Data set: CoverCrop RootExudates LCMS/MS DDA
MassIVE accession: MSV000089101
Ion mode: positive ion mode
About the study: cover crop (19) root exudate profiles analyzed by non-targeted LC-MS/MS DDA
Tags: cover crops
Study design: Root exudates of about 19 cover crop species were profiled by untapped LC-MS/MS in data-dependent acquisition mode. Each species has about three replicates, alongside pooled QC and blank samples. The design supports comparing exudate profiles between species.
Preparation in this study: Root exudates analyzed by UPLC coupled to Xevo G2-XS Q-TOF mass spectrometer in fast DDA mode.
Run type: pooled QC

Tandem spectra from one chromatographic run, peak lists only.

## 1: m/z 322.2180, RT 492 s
{"peaks": [[119.0779,34],[125.0738,25],[137.0315,27],[147.1156,25],[149.0650,48],[157.1040,39],[171.1146,35],[181.0522,26],[184.2312,28],[185.0649,35],[189.0967,26],[195.0720,100],[219.0662,27],[219.1811,43],[233.0762,49],[240.8324,34],[241.1530,43],[248.1597,31],[249.1471,27],[263.1663,35],[281.1427,29],[292.1879,38]]}

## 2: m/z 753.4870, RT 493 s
{"peaks": [[133.0729,61],[156.9916,51],[211.0970,49],[261.1431,63],[265.1057,100],[268.9923,51],[342.8495,49],[381.1850,53],[525.2318,53],[538.9819,61],[583.3107,94],[624.7455,65],[629.8860,61],[639.8749,67],[673.4074,49],[698.8192,51],[700.9743,84],[714.6339,63],[715.6793,71],[721.3004,82],[734.0521,57],[736.3768,49]]}

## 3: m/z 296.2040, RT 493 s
{"peaks": [[95.0471,46],[95.0856,91],[123.1291,49],[132.0494,40],[135.1223,37],[145.0732,41],[149.0894,41],[163.1167,100],[207.1310,44],[209.0828,47],[210.1296,81],[215.0249,49],[225.1211,49],[226.1433,41],[227.2550,40],[253.1803,38],[255.1830,56],[256.2552,71],[256.2843,56],[278.1763,44],[279.1982,41],[281.2057,55]]}

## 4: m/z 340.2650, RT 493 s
{"peaks": [[83.0846,28],[109.1002,27],[154.0615,45],[161.1044,33],[172.0173,34],[180.8795,36],[184.8588,28],[186.0313,33],[186.1546,28],[198.2179,38],[211.1439,34],[211.9396,70],[219.1142,29],[223.1031,27],[232.1399,63],[237.1116,29],[275.1073,35],[281.8637,49],[293.8863,83],[295.1281,61],[322.2092,100],[334.1206,27]]}

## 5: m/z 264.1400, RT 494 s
{"peaks": [[93.0721,39],[111.0142,18],[117.0683,48],[119.0838,35],[121.0275,28],[133.1078,37],[144.0805,18],[149.0253,100],[173.1323,28],[173.1404,60],[193.0973,20],[207.0392,32],[207.0648,18],[221.1311,24],[222.1313,59],[223.9627,23],[231.0772,20],[235.1322,80],[235.1424,72],[236.1456,18],[249.1583,21],[250.1539,58]]}

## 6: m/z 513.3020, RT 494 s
{"peaks": [[112.1157,9],[129.0903,12],[181.0856,7],[215.0536,11],[229.1946,7],[229.9275,7],[271.1757,12],[275.1135,9],[278.1669,7],[293.1620,8],[301.1404,9],[314.0971,13],[334.1638,12],[347.2632,8],[355.2418,12],[365.2720,7],[388.2278,7],[399.2685,15],[400.1581,7],[440.3372,8],[478.2236,9],[513.3033,100]]}

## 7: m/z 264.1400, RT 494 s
{"peaks": [[79.0560,21],[107.0927,13],[121.0270,15],[121.0385,19],[135.1195,13],[145.1042,22],[149.0235,54],[149.0323,16],[156.1061,16],[171.1135,13],[186.1507,12],[189.0588,28],[194.0508,33],[222.1307,19],[223.1192,18],[234.1359,72],[235.1291,28],[235.1393,100],[236.1379,15],[249.1482,15],[249.1613,15],[261.0433,13]]}

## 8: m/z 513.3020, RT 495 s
{"peaks": [[155.1122,95],[231.1439,57],[256.1568,69],[262.1791,59],[275.2227,100],[290.1742,59],[329.2338,62],[335.1711,59],[365.6543,55],[375.1824,55],[397.1606,74],[399.1051,59],[400.1460,55],[431.1346,71],[432.1043,57],[435.1514,76],[444.2839,57],[468.1392,98],[472.2446,59],[473.1353,55],[473.2285,55],[506.5658,55]]}

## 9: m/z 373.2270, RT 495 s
{"peaks": [[73.0524,24],[111.1248,12],[113.0437,18],[125.0615,24],[137.0957,15],[161.0642,13],[203.1494,12],[218.1942,14],[230.1769,15],[233.1255,13],[250.9646,14],[250.9827,14],[256.2414,19],[267.0064,100],[268.0049,35],[287.1136,18],[304.1357,12],[317.1237,12],[355.0664,47],[356.0645,12],[356.2251,12],[357.0782,12]]}

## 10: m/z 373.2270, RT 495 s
{"peaks": [[73.0454,36],[79.0593,63],[114.0924,33],[128.0378,41],[137.1003,34],[144.0692,61],[158.1073,79],[173.1294,32],[183.1122,32],[187.1086,41],[239.1859,41],[266.9909,100],[267.0066,76],[269.1456,39],[275.1617,52],[291.1912,33],[299.1664,74],[300.2378,37],[311.1992,36],[315.2037,33],[355.0835,44],[373.2239,96]]}

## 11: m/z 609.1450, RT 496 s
{"peaks": [[99.0524,47],[184.1302,27],[224.2473,51],[294.2209,44],[324.1510,49],[344.8647,45],[366.0872,42],[371.1410,100],[409.2130,45],[415.2366,32],[421.1622,58],[430.3020,52],[435.0537,32],[475.0031,60],[525.2114,35],[533.0654,32],[536.4178,84],[537.4420,39],[563.3152,47],[573.7054,31],[577.9498,78],[591.3546,56]]}

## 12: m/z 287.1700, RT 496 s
{"peaks": [[69.0717,30],[96.0893,32],[119.0853,28],[123.1139,83],[123.1211,24],[131.0876,100],[133.0649,60],[143.0807,35],[147.1086,23],[157.0566,25],[161.0997,26],[161.1319,35],[165.0820,32],[173.0958,27],[175.1245,50],[175.1338,25],[185.1400,37],[211.0312,24],[231.1103,28],[243.1794,27],[270.1562,38],[287.1735,38]]}

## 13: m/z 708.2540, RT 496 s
{"peaks": [[133.0858,45],[211.1626,21],[238.2182,27],[275.1755,79],[282.1689,25],[348.2161,43],[386.6849,27],[419.2145,32],[433.1967,23],[447.2567,23],[485.2662,39],[499.7645,72],[543.6748,29],[547.1730,26],[562.3935,38],[609.1611,100],[651.3548,38],[659.8369,23],[669.3839,27],[675.8944,23],[682.8889,34],[690.2644,25]]}

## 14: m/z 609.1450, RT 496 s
{"peaks": [[153.1115,14],[180.1084,22],[193.1599,16],[193.1952,15],[198.0694,14],[205.1590,22],[207.0703,18],[229.0513,24],[264.0837,13],[269.2366,14],[305.1323,14],[388.9928,16],[395.1288,14],[452.6920,20],[462.2067,15],[523.1345,32],[542.3874,18],[551.3330,14],[566.1824,20],[573.0336,13],[593.2499,13],[609.1411,100]]}

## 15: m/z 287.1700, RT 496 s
{"peaks": [[105.0657,78],[121.0934,52],[130.8912,54],[131.0841,59],[131.0918,50],[135.1019,61],[136.0100,54],[147.0836,52],[155.0822,59],[157.0748,76],[157.1090,67],[161.1302,100],[165.0725,48],[167.0913,54],[170.1105,50],[187.1140,100],[193.0254,72],[213.1623,52],[223.0488,63],[235.0905,93],[241.1916,89],[260.1332,57]]}

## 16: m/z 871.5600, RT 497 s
{"peaks": [[100.1096,2],[207.0669,2],[217.1016,3],[225.9128,2],[519.2756,4],[525.2571,4],[594.0501,2],[617.5408,2],[632.7583,2],[656.8906,2],[687.8806,2],[710.1761,2],[740.3677,4],[754.3655,2],[770.7795,2],[784.2943,2],[787.5031,3],[827.3002,2],[851.4446,3],[854.5588,2],[856.7784,2],[871.5586,100]]}

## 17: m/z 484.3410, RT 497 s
{"peaks": [[128.0695,70],[145.1237,40],[151.0824,51],[173.1374,58],[193.1314,42],[209.0697,42],[258.2206,79],[261.0504,81],[271.2309,90],[310.1943,100],[310.2462,93],[365.1548,42],[367.0820,46],[372.8836,53],[376.9965,44],[394.2235,42],[403.1375,49],[403.1841,46],[415.1738,98],[462.8124,72],[464.9051,61],[467.2408,56]]}

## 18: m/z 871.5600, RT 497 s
{"peaks": [[274.1327,2],[392.2446,2],[580.3464,3],[590.0657,2],[603.1642,3],[614.1181,2],[734.4349,7],[752.1998,2],[763.7817,3],[785.9259,2],[789.1951,2],[796.1241,2],[807.3982,2],[814.8640,2],[827.1868,3],[830.3102,2],[834.3439,2],[841.4553,3],[855.0576,4],[860.3267,4],[867.0107,2],[871.5647,100]]}

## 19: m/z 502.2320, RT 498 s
{"peaks": [[89.0627,37],[100.0762,38],[123.0824,31],[133.0852,30],[149.0262,53],[175.0379,58],[183.1175,30],[199.1068,100],[223.0028,31],[265.1075,81],[271.1297,31],[278.1488,30],[317.9912,31],[354.2704,90],[375.2308,89],[404.2477,35],[411.0573,38],[421.1306,31],[461.2571,56],[485.3230,65],[485.3400,37],[502.2274,55]]}

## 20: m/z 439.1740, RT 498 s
{"peaks": [[111.0478,41],[127.1160,23],[128.1206,31],[171.0839,29],[173.9857,49],[207.0734,47],[240.1938,23],[253.2285,48],[274.9736,24],[280.1317,43],[283.2496,24],[305.1953,25],[307.1259,25],[318.1155,22],[339.1148,31],[341.1922,24],[380.2488,38],[399.1330,35],[399.1473,48],[399.1945,40],[423.1527,100],[439.1737,58]]}

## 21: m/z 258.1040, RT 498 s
{"peaks": [[95.0896,100],[98.9781,47],[119.0118,57],[130.0707,49],[135.0693,57],[146.0715,90],[157.0985,57],[161.0542,53],[161.1298,51],[172.1180,69],[176.1189,73],[177.0748,96],[187.0546,49],[188.1197,96],[188.9971,51],[189.0824,57],[201.1122,80],[216.1389,75],[218.9443,49],[241.0880,65],[241.1811,51],[242.0984,78]]}

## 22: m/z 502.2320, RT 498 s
{"peaks": [[124.0793,32],[134.0411,44],[149.0184,37],[175.0148,72],[211.0569,41],[280.1725,42],[302.2018,41],[317.2330,100],[321.2192,38],[343.1248,42],[381.1254,41],[404.1100,100],[404.2225,31],[430.2424,32],[457.1581,52],[457.2018,42],[457.2765,46],[461.1809,53],[461.2479,46],[467.2896,41],[485.2729,35],[497.7894,44]]}

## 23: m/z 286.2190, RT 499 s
{"peaks": [[132.0392,49],[139.0899,39],[146.1007,38],[149.0972,38],[157.8797,41],[161.0955,51],[161.1037,46],[161.1230,41],[161.1371,41],[187.0197,38],[187.1100,39],[187.1484,49],[198.1984,38],[199.1183,56],[202.0893,51],[208.1333,100],[212.1124,44],[236.1579,70],[242.1934,67],[243.1366,59],[245.0536,38],[256.2057,43]]}

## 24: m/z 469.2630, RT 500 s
{"peaks": [[79.0558,54],[81.0257,41],[93.0680,46],[121.1088,86],[203.1456,68],[257.1505,53],[264.1419,42],[270.1537,41],[289.0723,47],[305.1395,75],[318.2929,51],[371.1137,41],[377.2530,71],[381.2493,88],[384.1090,41],[391.2140,98],[412.2090,51],[423.3591,88],[428.1907,59],[428.2922,66],[442.2449,44],[452.2729,100]]}

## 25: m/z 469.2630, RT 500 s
{"peaks": [[106.0389,57],[155.9940,72],[183.1431,72],[189.0534,100],[233.1169,48],[298.0025,67],[304.1307,50],[313.1532,54],[341.1218,61],[347.1114,52],[369.2687,100],[376.2643,80],[382.8181,67],[383.2274,72],[387.1823,78],[390.1006,59],[397.0182,96],[410.9993,54],[425.1645,87],[429.3162,72],[434.2965,63],[451.2667,50]]}

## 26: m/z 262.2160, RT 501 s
{"peaks": [[79.0525,36],[95.0911,100],[106.0603,57],[106.0673,45],[107.0707,31],[107.0829,79],[108.8579,33],[119.0783,52],[119.0892,31],[137.0483,61],[142.0728,31],[147.1184,76],[148.0455,29],[152.1538,31],[163.1417,34],[179.1582,37],[187.0587,34],[192.1775,30],[207.0948,35],[219.1893,51],[247.0475,43],[248.1475,43]]}

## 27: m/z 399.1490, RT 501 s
{"peaks": [[123.0420,12],[154.1312,10],[173.1390,14],[184.1940,10],[189.0207,10],[192.0541,11],[236.1423,11],[255.0463,13],[259.1344,18],[263.0536,13],[279.1019,12],[279.1136,10],[299.2142,10],[311.1230,17],[317.1879,10],[336.2065,12],[357.1904,10],[359.2453,13],[380.9468,10],[381.1261,16],[382.1736,14],[399.1546,100]]}

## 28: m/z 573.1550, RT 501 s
{"peaks": [[100.1093,52],[130.0377,42],[149.0919,42],[188.0880,77],[208.0710,42],[208.0830,77],[229.0579,58],[231.1421,50],[247.0948,44],[273.0871,50],[280.1150,42],[301.2226,44],[331.1947,79],[395.0674,100],[407.0063,48],[451.0894,50],[452.3870,50],[485.9857,77],[515.1561,46],[529.2860,46],[531.3223,44],[556.3984,94]]}

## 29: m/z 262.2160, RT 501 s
{"peaks": [[67.0542,33],[106.0729,14],[107.0697,20],[120.0812,37],[126.0923,11],[133.1007,11],[137.9966,14],[162.0557,14],[172.1278,13],[187.1499,10],[191.0795,12],[192.1723,35],[202.0761,14],[203.1457,10],[206.1562,47],[217.1327,14],[221.1199,21],[221.1353,25],[226.0800,11],[235.0883,11],[246.1314,30],[262.2182,100]]}

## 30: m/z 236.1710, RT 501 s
{"peaks": [[79.0539,41],[91.0525,71],[95.0825,49],[95.0902,76],[98.0692,63],[103.0587,41],[107.0701,41],[108.9683,51],[113.9424,49],[113.9480,100],[117.0689,90],[122.1027,37],[136.0516,47],[158.0734,39],[165.1095,47],[166.1074,41],[193.1089,42],[206.1116,42],[208.1128,66],[218.0903,47],[221.1161,68],[234.1314,46]]}
